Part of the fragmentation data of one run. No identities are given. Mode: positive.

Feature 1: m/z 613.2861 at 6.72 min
```text
311.164=100.00
293.152=64.60
283.170=63.09
265.160=51.95
312.169=22.36
284.171=14.60
225.128=14.33
275.141=14.20
415.256=14.16
255.175=13.75
251.146=11.66
294.156=9.68
329.178=9.46
185.099=7.71
266.160=7.40
247.148=7.39
223.117=7.34
147.079=7.22
351.156=6.96
411.176=6.79
199.112=6.48
209.097=6.47
121.066=6.30
267.172=5.98
91.056=5.58
195.117=5.40
237.170=5.31
611.358=5.27
```

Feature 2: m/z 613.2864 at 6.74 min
```text
311.165=100.00
293.154=63.33
283.169=60.30
265.158=44.48
312.165=15.75
294.158=14.00
251.143=12.65
225.127=12.38
611.347=11.86
415.250=11.24
329.176=11.22
284.174=10.85
275.141=9.84
411.177=9.04
209.095=8.94
223.113=8.83
185.096=8.36
351.155=8.16
207.115=8.12
195.117=6.99
255.172=6.92
459.220=6.71
515.240=6.70
266.163=6.57
147.081=5.76
224.121=5.66
227.106=5.33
121.066=4.90
```

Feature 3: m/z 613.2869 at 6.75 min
```text
311.164=100.00
293.153=69.53
283.170=61.43
265.159=52.15
312.168=25.93
225.128=17.79
294.156=15.75
251.144=12.59
147.081=11.73
284.171=11.73
266.162=11.45
275.143=11.45
223.116=10.71
329.173=10.25
415.253=9.37
611.349=8.97
255.177=8.79
133.085=7.78
209.095=6.93
199.111=6.80
121.066=6.44
227.108=6.02
237.162=5.78
411.192=5.66
185.093=5.41
247.150=4.95
241.122=4.65
269.161=4.41
```

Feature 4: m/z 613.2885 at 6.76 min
```text
311.165=100.00
283.169=65.67
293.154=58.45
265.159=55.86
312.167=24.90
225.127=13.40
284.173=12.50
294.157=12.01
329.175=10.79
223.111=10.68
147.080=10.21
351.157=9.89
251.143=9.59
275.143=9.48
255.174=9.27
266.162=8.86
209.096=7.95
237.162=7.57
241.122=7.20
415.251=6.76
247.147=6.38
224.121=6.30
411.181=6.02
207.114=5.76
195.114=5.50
267.140=5.34
199.117=4.80
611.353=4.76
```

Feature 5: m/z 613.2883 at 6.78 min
```text
311.163=100.00
293.154=75.39
283.170=70.17
265.160=56.54
312.168=27.00
294.157=18.99
225.127=12.79
266.162=12.34
284.173=12.21
223.112=11.92
147.081=11.73
275.144=10.73
255.175=10.62
185.096=9.06
251.145=8.98
515.238=7.18
121.066=6.95
237.162=6.87
91.054=6.68
247.148=6.43
329.173=6.18
351.151=6.07
213.127=6.05
227.110=5.95
199.113=5.73
251.109=5.30
207.115=5.05
212.120=4.54
```

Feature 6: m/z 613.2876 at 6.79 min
```text
311.163=100.00
293.154=66.50
283.169=63.77
265.159=47.83
312.169=24.04
294.155=14.27
225.128=13.21
284.174=11.78
275.143=11.69
266.163=10.59
329.175=9.79
255.174=9.52
147.082=8.87
223.112=8.62
121.064=8.51
251.143=8.29
185.097=7.78
237.163=6.92
207.119=6.67
247.148=6.26
351.154=5.64
411.181=5.33
611.357=5.17
613.279=5.05
241.128=4.95
209.098=4.69
515.235=4.57
195.117=4.47
```

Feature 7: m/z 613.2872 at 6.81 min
```text
311.163=100.00
283.169=66.31
293.153=60.79
265.159=43.85
312.168=26.59
225.126=16.11
266.165=14.90
255.174=14.16
294.157=12.51
121.066=11.99
147.081=11.54
284.172=11.22
329.172=10.72
251.142=10.36
223.115=9.67
275.143=9.39
237.165=8.10
185.097=8.07
247.150=7.48
91.055=6.49
199.113=6.46
351.157=6.09
411.174=5.84
515.237=5.62
195.118=5.57
611.352=5.22
209.098=5.18
459.216=5.05
```

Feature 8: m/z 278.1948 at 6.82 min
```text
233.134=100.00
149.023=89.69
105.068=27.64
117.071=24.48
91.054=23.96
234.138=19.86
191.086=19.49
233.166=9.39
192.090=7.01
179.089=5.96
183.110=5.59
218.107=5.48
155.087=4.47
141.068=4.28
194.103=3.69
219.114=3.43
109.115=2.98
165.061=2.94
129.065=2.91
245.093=2.61
247.937=2.53
90.978=2.50
127.166=2.46
196.013=2.42
147.033=2.31
260.185=2.31
118.072=2.27
215.173=2.27
```

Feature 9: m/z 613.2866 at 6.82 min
```text
311.163=100.00
293.153=78.17
283.169=69.34
265.158=57.47
312.165=24.99
294.156=19.31
284.171=17.35
147.080=15.56
275.144=13.20
225.127=12.84
266.159=11.67
515.237=10.96
251.141=10.93
223.112=9.10
255.175=8.81
611.356=8.79
351.156=8.63
237.162=8.60
329.173=8.40
199.112=7.17
411.176=7.12
173.098=5.61
207.116=5.56
269.153=4.93
91.053=4.90
212.118=4.39
135.080=4.30
247.148=4.13
```

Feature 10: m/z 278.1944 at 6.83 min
```text
233.132=100.00
149.024=63.76
117.069=28.19
105.069=26.91
191.090=25.54
91.056=16.75
234.139=12.15
155.087=8.76
205.081=6.70
178.076=5.41
218.109=4.85
233.176=4.05
204.095=3.91
167.039=3.84
129.068=3.70
205.106=2.86
193.099=2.83
219.116=2.83
200.767=2.79
181.101=2.76
105.100=2.65
84.079=2.55
188.819=2.55
183.886=2.44
124.124=2.37
251.133=2.34
131.085=2.30
162.996=2.30
```

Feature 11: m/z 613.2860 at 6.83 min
```text
311.164=100.00
293.155=56.69
283.170=54.59
265.159=43.90
312.165=25.51
294.158=18.63
351.155=17.11
515.245=15.49
611.352=15.15
411.178=14.61
284.175=14.12
147.080=13.66
225.129=11.60
266.166=11.23
255.174=10.39
227.108=9.27
251.143=8.95
209.097=7.12
329.169=6.98
211.117=6.88
185.095=6.58
224.125=6.48
91.054=6.00
223.111=5.83
250.134=5.69
252.148=5.65
121.067=5.56
278.131=5.44
```

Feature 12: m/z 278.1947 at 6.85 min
```text
233.132=100.00
149.024=75.29
117.069=44.21
105.070=36.38
91.054=31.19
234.139=21.57
155.086=11.93
179.087=11.80
191.083=9.01
218.113=8.96
84.081=8.92
205.098=8.87
191.103=7.79
193.095=4.86
208.124=4.64
223.109=3.83
149.055=3.78
261.161=3.56
268.240=3.29
79.053=2.97
171.924=2.97
211.787=2.97
167.031=2.88
260.166=2.88
115.054=2.79
90.976=2.70
192.086=2.70
221.095=2.70
```

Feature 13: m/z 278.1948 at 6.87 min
```text
233.132=100.00
149.023=43.41
105.070=22.20
117.070=21.33
91.054=18.68
234.138=12.98
155.086=12.31
191.086=10.49
205.101=10.12
233.172=8.99
192.091=5.01
150.027=4.99
178.074=4.59
129.073=4.52
141.072=3.75
165.057=3.32
223.113=2.99
90.868=2.52
225.124=2.40
104.026=2.37
119.080=2.37
90.953=2.22
218.110=2.22
77.966=2.15
131.087=2.09
83.049=2.06
257.065=2.00
```

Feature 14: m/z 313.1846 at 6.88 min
```text
295.167=100.00
225.127=55.19
267.172=53.30
207.117=49.19
171.082=46.98
161.095=34.16
163.114=31.48
296.177=30.54
133.101=29.43
123.043=28.00
199.110=28.00
252.145=28.00
105.070=27.68
239.181=25.79
277.157=25.79
209.129=25.62
191.108=25.30
123.079=23.57
121.064=22.93
253.115=22.14
203.145=21.98
239.111=21.98
199.084=21.03
183.117=20.87
109.070=20.71
225.160=19.62
133.067=19.45
119.087=19.14
```

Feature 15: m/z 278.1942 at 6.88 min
```text
233.132=100.00
149.023=61.03
117.071=30.50
105.070=28.17
91.055=19.64
191.085=14.60
234.136=9.51
155.085=7.52
205.099=5.44
179.084=5.22
193.099=4.32
218.114=3.48
219.110=3.23
178.076=2.73
251.191=2.48
90.974=2.42
167.033=2.24
107.086=2.21
261.170=2.17
103.870=2.08
122.099=2.02
```

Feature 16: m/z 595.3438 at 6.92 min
```text
147.081=100.00
311.161=59.18
313.179=50.10
295.168=45.65
279.170=43.77
275.147=32.35
83.050=32.13
265.156=29.17
223.112=26.22
215.113=23.89
252.107=22.41
207.112=21.57
257.191=20.72
283.160=20.08
175.076=19.24
575.317=18.40
293.157=17.33
339.184=17.33
537.245=17.33
93.070=16.92
161.005=16.49
187.113=16.06
161.100=15.86
229.117=15.65
149.101=15.01
117.067=14.79
201.128=14.59
115.058=14.38
```

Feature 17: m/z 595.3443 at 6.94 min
```text
147.079=100.00
311.158=71.63
313.177=51.46
293.153=49.37
279.171=48.73
295.174=38.23
267.178=33.81
207.102=28.37
148.083=25.22
213.130=24.37
280.177=23.54
171.079=23.32
353.166=21.64
105.070=20.37
161.102=20.17
265.152=20.17
537.322=19.75
91.052=19.12
401.203=18.91
268.186=18.48
210.111=18.27
107.049=18.07
188.115=18.07
329.176=17.65
155.065=16.38
314.183=15.33
518.289=15.33
410.378=15.12
```

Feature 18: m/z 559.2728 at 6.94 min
```text
395.182=100.00
295.170=78.31
335.161=59.50
396.186=27.78
313.179=23.14
267.173=23.07
499.242=16.48
296.177=13.66
151.113=10.45
336.164=10.03
277.161=9.40
227.107=8.71
500.248=7.73
307.164=6.75
211.109=6.36
173.097=5.80
187.074=4.80
314.180=4.32
353.172=4.28
315.186=4.24
337.177=4.15
123.115=3.97
225.125=3.94
239.172=3.85
119.093=3.61
295.217=3.35
355.182=3.29
213.128=3.17
```

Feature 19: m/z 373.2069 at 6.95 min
```text
313.180=100.00
295.170=39.97
217.122=32.28
314.183=14.15
199.113=12.10
355.191=8.48
277.158=7.62
189.129=6.18
296.174=5.51
267.175=5.32
149.099=5.16
218.127=5.13
225.131=5.13
133.102=4.83
200.121=4.74
151.114=4.54
109.099=4.52
171.117=4.09
147.084=3.84
211.109=3.78
135.081=3.73
123.042=3.49
151.080=3.48
145.098=3.41
163.113=3.35
233.150=3.27
135.116=3.15
183.102=3.07
```

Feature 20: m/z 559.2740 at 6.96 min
```text
395.181=100.00
295.169=74.42
335.163=45.99
396.187=20.18
313.177=19.06
499.245=16.21
267.174=16.19
296.172=15.56
151.113=10.21
336.163=8.89
355.187=6.60
277.159=5.75
307.173=4.68
249.164=4.13
314.182=4.11
500.258=3.59
201.053=3.39
227.113=3.35
175.073=3.31
187.073=3.18
337.174=3.11
268.176=2.91
197.131=2.79
279.174=2.65
185.098=2.61
239.179=2.53
377.175=2.49
397.188=2.48
```

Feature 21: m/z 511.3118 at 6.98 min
```text
295.169=100.00
296.171=24.52
355.190=11.07
267.175=7.67
277.155=4.28
139.112=4.26
356.193=2.88
```

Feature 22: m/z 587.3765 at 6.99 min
```text
295.168=100.00
139.113=41.97
131.084=36.26
267.174=33.91
279.166=32.22
296.172=32.22
355.192=31.89
353.174=31.22
130.158=26.52
353.247=26.52
256.265=25.85
379.224=25.52
124.075=24.50
480.869=24.50
289.153=23.50
281.134=22.48
453.087=21.15
80.946=20.14
224.111=20.14
263.986=20.14
354.200=20.14
195.015=19.81
239.108=19.81
265.179=19.81
312.178=19.81
310.266=18.80
394.884=18.46
396.232=18.13
```

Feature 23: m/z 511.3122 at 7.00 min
```text
295.169=100.00
296.172=20.25
355.190=10.64
267.174=6.41
277.157=4.60
139.112=4.54
297.179=2.61
356.195=2.23
```

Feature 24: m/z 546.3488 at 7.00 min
```text
295.169=100.00
139.112=24.76
296.171=22.78
355.188=15.11
267.174=6.39
277.159=5.28
313.179=4.95
356.194=4.08
297.178=3.40
451.281=2.18
```

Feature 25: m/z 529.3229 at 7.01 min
```text
295.170=100.00
296.172=25.59
139.112=21.40
267.174=10.64
313.181=7.20
355.189=7.13
277.159=5.40
297.175=3.52
268.175=2.48
140.115=2.44
253.125=2.37
225.127=2.28
211.112=2.25
```

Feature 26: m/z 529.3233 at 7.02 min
```text
295.169=100.00
296.173=25.78
139.112=22.27
267.176=11.71
313.178=10.80
355.189=7.76
277.160=4.39
253.159=2.65
140.115=2.51
225.129=2.39
```

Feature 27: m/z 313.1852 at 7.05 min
```text
295.168=100.00
267.172=63.99
123.081=46.94
225.128=45.92
171.080=37.13
207.117=36.74
163.112=34.05
285.183=32.24
211.112=30.84
191.107=27.09
123.043=26.46
253.121=25.44
217.121=25.35
199.111=24.60
173.133=21.24
296.172=20.89
249.162=20.78
173.096=20.64
277.156=20.62
135.080=20.01
197.131=19.34
107.085=18.13
121.063=18.13
209.132=17.35
189.128=17.12
235.114=17.04
157.101=16.11
183.115=15.30
```

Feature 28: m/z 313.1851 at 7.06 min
```text
295.168=100.00
267.173=45.66
207.117=34.03
123.080=32.61
225.127=27.85
211.113=27.42
253.121=26.71
191.107=24.83
217.121=23.35
285.184=22.33
163.112=21.15
189.127=20.39
123.043=20.20
171.082=18.52
296.173=18.00
197.134=17.97
277.159=17.85
121.065=16.97
107.085=16.90
239.178=16.34
249.163=15.05
199.111=14.34
173.134=14.21
212.119=13.71
223.112=13.68
173.096=13.12
135.081=12.76
209.131=12.60
```

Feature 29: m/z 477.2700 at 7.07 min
```text
313.179=100.00
295.168=94.43
147.082=85.11
267.174=31.93
314.184=22.85
296.172=20.59
119.084=16.11
277.158=14.36
459.251=12.89
285.181=12.08
255.136=9.06
213.131=8.58
283.169=7.53
225.127=7.11
253.126=7.11
237.127=6.52
211.113=6.43
441.239=6.32
91.055=6.23
227.142=5.80
268.190=5.79
239.108=5.78
286.188=5.78
173.096=5.34
278.162=5.31
123.079=5.13
148.085=4.71
249.162=4.60
```

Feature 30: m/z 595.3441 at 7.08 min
```text
147.081=100.00
279.176=91.50
293.151=68.99
295.166=65.19
312.163=51.56
265.156=39.28
401.210=34.38
267.178=33.03
313.182=29.69
537.311=26.78
353.167=24.78
329.191=24.55
173.092=23.89
119.088=21.20
355.194=19.64
105.032=18.53
275.127=18.08
91.056=16.08
224.117=16.08
80.945=15.41
283.181=15.41
294.156=15.41
266.160=15.17
356.190=15.17
246.118=14.28
159.076=13.84
282.020=13.84
315.191=13.84
```

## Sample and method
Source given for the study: eudicotyledons
Acquired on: Maxis II q-TOF
Preparation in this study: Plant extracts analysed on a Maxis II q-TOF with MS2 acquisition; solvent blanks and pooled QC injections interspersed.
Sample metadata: material: stem
Dataset: Various plant parts
Tags: Euphorbia, LC-MS
Repository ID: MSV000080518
